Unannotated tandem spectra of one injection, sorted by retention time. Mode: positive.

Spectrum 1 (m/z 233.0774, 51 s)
115.073 813
116.969 999
181.121 847
199.107 745
203.259 322

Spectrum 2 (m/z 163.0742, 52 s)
105.034 999
106.034 101
116.927 107

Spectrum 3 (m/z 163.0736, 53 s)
105.016 999
105.037 934
127.074 580

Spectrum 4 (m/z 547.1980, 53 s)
233.073 46
336.976 57
337.054 111
337.104 999
338.109 193

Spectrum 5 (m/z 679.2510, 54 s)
163.079 46
337.098 355
338.104 185
365.058 64
365.132 999
366.128 140

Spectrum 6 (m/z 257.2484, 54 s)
89.060 236
105.036 472
109.104 306
112.130 171
122.106 191
127.145 115
163.078 999
223.111 161
239.122 55
240.116 206

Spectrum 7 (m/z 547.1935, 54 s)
225.052 49
233.076 174
250.900 48
309.003 58
337.023 48
337.103 999
338.108 187
339.116 58
373.139 44
545.120 44

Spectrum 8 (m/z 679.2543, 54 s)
205.036 40
337.005 80
337.061 87
337.102 472
338.013 47
338.113 72
365.051 132
365.135 999
365.951 41
366.104 77
366.138 184

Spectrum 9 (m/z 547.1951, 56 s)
99.950 62
171.061 83
233.066 99
233.085 88
234.069 58
252.018 46
252.085 53
301.025 56
337.016 118
337.106 999
338.104 300
365.125 77
375.067 48

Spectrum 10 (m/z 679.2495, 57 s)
285.073 43
337.105 318
338.096 79
340.017 53
345.146 41
361.176 59
364.960 49
365.020 41
365.134 999
366.134 159
367.123 51
426.997 42
493.142 52

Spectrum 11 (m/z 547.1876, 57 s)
153.875 50
207.033 56
232.089 55
233.077 172
234.080 44
237.065 73
335.121 52
337.101 999
337.203 46
338.112 209

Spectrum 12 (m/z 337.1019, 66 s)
250.065 63
337.105 999

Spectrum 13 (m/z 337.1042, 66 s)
147.127 41
279.219 56
337.100 999

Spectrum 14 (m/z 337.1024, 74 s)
132.051 115
337.102 999

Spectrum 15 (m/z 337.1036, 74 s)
155.997 91
241.222 77
337.100 999

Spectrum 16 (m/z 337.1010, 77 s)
336.356 22
336.987 71
337.027 106
337.104 999

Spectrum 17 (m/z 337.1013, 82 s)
107.728 32
337.103 999

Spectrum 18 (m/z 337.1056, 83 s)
260.734 74
337.104 999

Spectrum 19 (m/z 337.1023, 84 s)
332.724 78
337.104 999

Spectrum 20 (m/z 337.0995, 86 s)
113.114 500
160.987 974
235.169 999

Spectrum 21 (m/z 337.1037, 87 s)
335.493 102
337.102 999

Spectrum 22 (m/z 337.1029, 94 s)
231.126 134
337.104 999

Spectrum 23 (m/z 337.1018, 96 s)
290.008 999

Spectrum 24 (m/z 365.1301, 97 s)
365.070 183
365.144 999

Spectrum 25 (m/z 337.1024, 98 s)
337.007 91
337.060 187
337.092 999

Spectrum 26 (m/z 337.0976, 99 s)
311.192 116
337.099 999

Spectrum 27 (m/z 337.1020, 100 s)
337.024 139
337.102 999
337.252 18
337.291 76

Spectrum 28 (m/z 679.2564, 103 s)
243.091 57
271.961 44
337.050 81
337.103 417
338.108 181
339.105 92
365.081 110
365.135 999
366.127 42
366.156 122
367.139 81
417.032 55

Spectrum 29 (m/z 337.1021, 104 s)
337.065 157
337.104 999

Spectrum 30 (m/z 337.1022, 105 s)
331.206 42
337.104 999

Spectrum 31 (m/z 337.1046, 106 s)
264.041 428
300.265 999

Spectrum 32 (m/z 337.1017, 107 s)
231.664 34
337.107 999

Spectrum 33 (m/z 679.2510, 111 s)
189.100 64
265.090 54
336.995 89
337.059 76
337.100 392
338.086 148
344.155 91
364.160 64
365.136 999
366.138 157
425.081 46
533.174 101

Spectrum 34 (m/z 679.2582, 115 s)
200.098 69
233.078 98
337.033 75
337.096 873
337.153 98
338.108 475
339.115 118
365.082 271
365.132 999
366.034 77
366.100 77
366.135 171
487.187 49
641.013 51

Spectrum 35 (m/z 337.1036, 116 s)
336.952 102
337.053 146
337.102 999

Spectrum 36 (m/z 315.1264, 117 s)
149.021 407
149.061 999
149.957 45
150.067 145
279.150 113

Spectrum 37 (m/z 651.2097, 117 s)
149.060 61
337.102 999
338.057 62
338.088 149
338.108 141
339.101 87

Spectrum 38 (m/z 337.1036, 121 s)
133.101 999
169.043 806
259.084 701
333.745 578

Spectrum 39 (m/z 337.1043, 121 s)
239.089 999

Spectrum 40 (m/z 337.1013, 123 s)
166.053 17
337.104 999

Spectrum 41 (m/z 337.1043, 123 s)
203.037 37
279.984 56
335.178 110
337.099 999

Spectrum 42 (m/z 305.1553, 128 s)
137.062 999
138.067 559
270.152 229

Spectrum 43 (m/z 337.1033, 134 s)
165.082 77
311.756 62
337.101 999

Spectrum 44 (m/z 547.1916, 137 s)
213.097 95
233.008 60
233.072 61
283.057 68
335.169 97
336.989 67
337.022 202
337.051 81
337.101 999
337.235 47
338.095 128
348.071 72
513.190 79

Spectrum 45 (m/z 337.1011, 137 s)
159.032 53
199.031 56
201.070 56
231.010 85
319.152 46
337.101 999

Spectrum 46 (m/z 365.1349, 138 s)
315.212 130
329.128 35
363.139 238
365.131 999

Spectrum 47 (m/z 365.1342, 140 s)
183.101 44
188.075 67
213.058 53
245.082 23
300.078 39
309.079 39
340.173 56
349.151 14
365.130 999

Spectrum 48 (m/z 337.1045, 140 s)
102.057 67
106.036 72
175.040 70
246.005 77
251.208 80
269.027 72
275.066 72
306.140 124
337.100 999

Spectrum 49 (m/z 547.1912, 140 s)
185.083 171
188.127 158
232.155 131
315.107 118
333.065 135
337.022 174
337.096 999
338.102 339
338.134 145
339.125 194
420.058 145
468.139 92
472.544 108
485.226 128

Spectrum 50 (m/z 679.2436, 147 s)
207.074 53
214.083 48
225.068 44
237.137 45
279.080 45
313.084 45
337.106 538
338.106 58
365.133 999
366.129 138
367.143 47
397.124 50
439.259 45
508.085 51

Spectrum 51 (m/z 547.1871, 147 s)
85.000 94
168.846 88
187.002 104
208.132 77
233.076 260
267.166 83
283.027 120
336.874 101
337.061 140
337.098 999
338.110 204
339.130 120
355.071 84
429.046 77

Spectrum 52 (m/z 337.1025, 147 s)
146.064 80
163.993 149
237.086 101
276.160 40
289.123 58
337.100 999

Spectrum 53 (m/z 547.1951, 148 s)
175.077 165
205.024 188
208.065 130
214.136 198
234.073 163
265.131 130
313.080 158
335.095 175
337.019 191
337.060 137
337.102 999
338.120 150
428.110 112
545.246 117

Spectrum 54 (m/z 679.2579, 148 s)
150.044 87
234.042 67
297.105 64
315.119 78
330.024 93
335.193 101
337.093 322
337.164 72
338.107 122
365.026 54
365.080 72
365.136 999
366.131 118
460.230 69

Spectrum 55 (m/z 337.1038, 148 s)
175.119 133
219.073 108
237.093 85
337.100 999

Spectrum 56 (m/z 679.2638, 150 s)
337.035 57
337.107 685
337.154 88
337.996 55
338.087 110
351.109 85
365.019 78
365.061 52
365.132 999
366.132 231
367.125 72
462.106 62
467.162 58
485.082 76

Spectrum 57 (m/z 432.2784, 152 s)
77.001 93
89.062 251
121.098 112
133.084 231
134.097 99
177.108 316
221.140 87
277.062 99
309.184 91
415.160 134
415.252 999
416.258 246
417.200 130
417.271 91

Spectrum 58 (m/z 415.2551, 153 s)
133.086 953
163.058 357
177.099 999
221.076 248
242.129 504
249.112 532
265.158 550
283.167 412
288.349 110
327.205 871
331.078 229
335.112 486
371.142 302
372.171 229

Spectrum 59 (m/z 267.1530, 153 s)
140.013 203
189.059 999
249.118 832
265.119 906

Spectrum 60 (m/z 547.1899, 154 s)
175.114 115
215.141 108
233.067 152
234.080 160
259.142 118
337.047 139
337.104 999
337.954 92
338.048 79
338.101 264
363.130 95
365.128 115
517.049 82
543.214 87

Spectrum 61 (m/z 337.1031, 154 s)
261.017 37
267.098 28
275.095 65
281.074 32
289.179 53
315.026 38
337.099 999

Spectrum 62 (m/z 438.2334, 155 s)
87.045 856
109.065 999
213.111 480
225.118 584
231.105 480
235.122 545
243.074 662
249.077 389
313.044 454
350.204 805
351.063 454
419.679 337

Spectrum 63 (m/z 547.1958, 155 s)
233.041 64
233.077 123
236.105 62
269.086 69
283.019 78
292.112 76
316.096 83
335.209 48
337.049 91
337.103 999
338.111 221
382.096 95

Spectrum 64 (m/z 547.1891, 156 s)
177.034 56
182.047 57
233.075 127
267.196 81
310.148 56
336.842 77
337.043 137
337.101 999
338.114 71
339.178 63
359.125 72
373.207 59
471.234 59
545.123 75

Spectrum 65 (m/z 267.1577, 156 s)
171.115 72
183.037 123
213.123 160
214.090 31
231.131 140
241.067 86
248.744 40
249.068 86
249.108 263
249.148 187
267.154 999

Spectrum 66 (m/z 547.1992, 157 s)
123.040 63
163.048 99
233.058 107
235.069 70
243.067 119
307.115 94
311.114 79
333.164 76
335.186 73
337.046 156
337.099 999
338.069 130
338.106 342
341.071 90

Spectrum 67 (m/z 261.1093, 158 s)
167.142 999
183.061 859
183.118 982
196.997 894
197.110 210
207.140 789
225.148 772
233.064 613
243.152 824

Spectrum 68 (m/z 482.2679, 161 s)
156.123 956
157.040 738
202.050 811
205.064 912
207.109 753
241.141 970
255.020 724
267.134 999
268.115 666
285.112 768
303.085 695
319.045 796
446.161 927
467.289 695

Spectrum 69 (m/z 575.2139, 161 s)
169.071 181
171.080 210
209.154 181
234.015 202
236.021 199
261.113 443
265.108 176
319.246 202
337.110 498
339.107 236
346.091 213
365.135 999
425.074 193
541.170 196

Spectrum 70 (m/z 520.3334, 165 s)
95.016 190
133.086 586
169.048 145
222.137 173
237.232 188
239.126 207
283.160 201
327.196 235
337.106 229
503.227 152
503.305 999
504.287 304
504.305 374
505.305 150

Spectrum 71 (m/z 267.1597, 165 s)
169.059 683
173.087 999
189.125 806
206.071 789
207.056 929
249.043 718
249.112 210
249.155 456
250.060 911
261.065 841

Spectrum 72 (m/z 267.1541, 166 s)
126.064 106
127.105 124
206.084 144
228.119 120
249.120 170
251.182 77
265.142 86
267.151 999

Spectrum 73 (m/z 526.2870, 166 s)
181.051 293
199.066 208
200.068 219
220.108 258
265.143 265
267.118 208
281.129 328
283.150 466
328.087 208
337.088 318
357.128 219
365.125 300
373.249 215
526.290 999

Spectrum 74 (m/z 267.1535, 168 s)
91.053 100
164.118 95
189.091 162
197.009 99
221.066 54
222.122 43
249.067 84
249.102 264
249.146 89
267.152 999

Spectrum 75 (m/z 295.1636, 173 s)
139.040 419
139.059 533
161.052 514
196.998 533
199.085 495
209.116 685
211.082 999
251.116 514
253.025 390
277.125 704
277.163 533
278.101 552
279.144 561
279.204 609

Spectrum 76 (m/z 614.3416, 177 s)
97.055 298
112.080 350
127.097 368
267.155 485
268.155 555
283.086 304
284.130 409
295.979 327
336.993 420
355.146 298
358.158 298
369.160 415
383.179 321
614.342 999

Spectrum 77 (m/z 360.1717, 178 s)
106.045 72
163.034 84
163.071 999
164.080 178
185.051 112
204.035 89
205.170 95
260.080 92
271.131 122
282.169 101
287.121 123
312.151 92
343.074 72
353.204 91

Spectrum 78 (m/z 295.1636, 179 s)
95.081 90
121.046 90
132.058 121
197.123 86
209.103 99
215.061 75
229.018 75
234.178 83
235.080 79
251.094 96
252.102 151
277.152 85
280.159 96
295.159 999

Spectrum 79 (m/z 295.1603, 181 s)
95.081 146
106.037 73
139.009 62
139.033 93
139.049 156
190.065 65
195.078 79
209.145 73
233.207 55
237.031 68
259.150 62
259.212 89
271.007 61
295.163 999

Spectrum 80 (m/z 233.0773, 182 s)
105.034 83
107.086 46
133.101 253
151.094 135
160.986 131
197.100 92
199.145 87
215.106 200
216.137 106
217.093 83
233.074 999

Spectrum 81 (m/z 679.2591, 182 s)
164.069 41
168.067 45
224.125 50
337.043 115
337.104 547
338.111 86
365.134 999
366.141 217
459.098 47

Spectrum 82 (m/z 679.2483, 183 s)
167.071 58
206.085 61
207.058 54
227.047 72
331.139 60
337.067 204
337.108 763
338.071 102
338.107 181
341.150 71
365.135 999
366.138 236
395.132 55
420.168 62

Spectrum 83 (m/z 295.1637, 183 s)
125.061 64
139.053 146
147.084 74
177.070 74
197.017 65
205.110 95
260.172 61
265.111 67
269.138 81
276.148 90
289.091 70
293.161 64
293.188 70
295.167 999

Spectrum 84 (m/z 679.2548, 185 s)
163.075 86
177.098 55
221.066 61
267.096 53
309.123 62
337.073 149
337.103 612
337.181 57
338.102 126
349.203 51
364.149 53
365.058 64
365.132 999
366.137 231

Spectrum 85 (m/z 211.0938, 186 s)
95.050 35
105.034 109
133.095 47
135.119 92
149.016 35
149.062 391
150.009 40
150.054 81
162.040 36
175.151 69
176.156 45
193.159 95
195.100 43
211.093 999

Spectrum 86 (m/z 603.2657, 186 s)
167.068 68
194.155 62
202.015 72
227.052 248
245.065 320
263.081 516
264.087 91
365.112 142
401.158 77
413.211 62
415.163 999
416.160 263
429.058 65
433.162 133

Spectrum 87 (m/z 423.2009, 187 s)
163.069 95
167.068 999
168.072 100
177.096 86
181.090 91
193.082 164
201.093 104
217.098 94
240.070 94
295.122 87
355.155 264
387.185 124
405.188 330
406.187 157

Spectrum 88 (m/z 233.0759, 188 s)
119.001 133
137.130 28
186.090 82
205.082 91
233.079 999

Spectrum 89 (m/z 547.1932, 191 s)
171.074 63
177.053 52
181.042 90
233.085 116
261.054 56
273.104 57
289.138 63
326.096 75
331.101 53
337.027 60
337.102 999
338.101 228
339.110 68
351.126 56

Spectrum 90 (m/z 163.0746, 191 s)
105.034 491
121.104 120
131.050 159
163.073 999

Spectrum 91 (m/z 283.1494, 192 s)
88.955 206
95.086 113
114.062 116
125.092 139
136.103 113
167.119 109
167.143 113
183.098 217
209.197 153
245.141 134
247.246 240
265.259 118
281.188 130
283.150 999

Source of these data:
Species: Homo sapiens
MS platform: maXis
This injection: method: reverse phase C18, positive ESI, maXis II; clinical group: deceased; material: skin swab; extract: 80% methanol; treatment: decomposition of donor body outdoors
Dataset: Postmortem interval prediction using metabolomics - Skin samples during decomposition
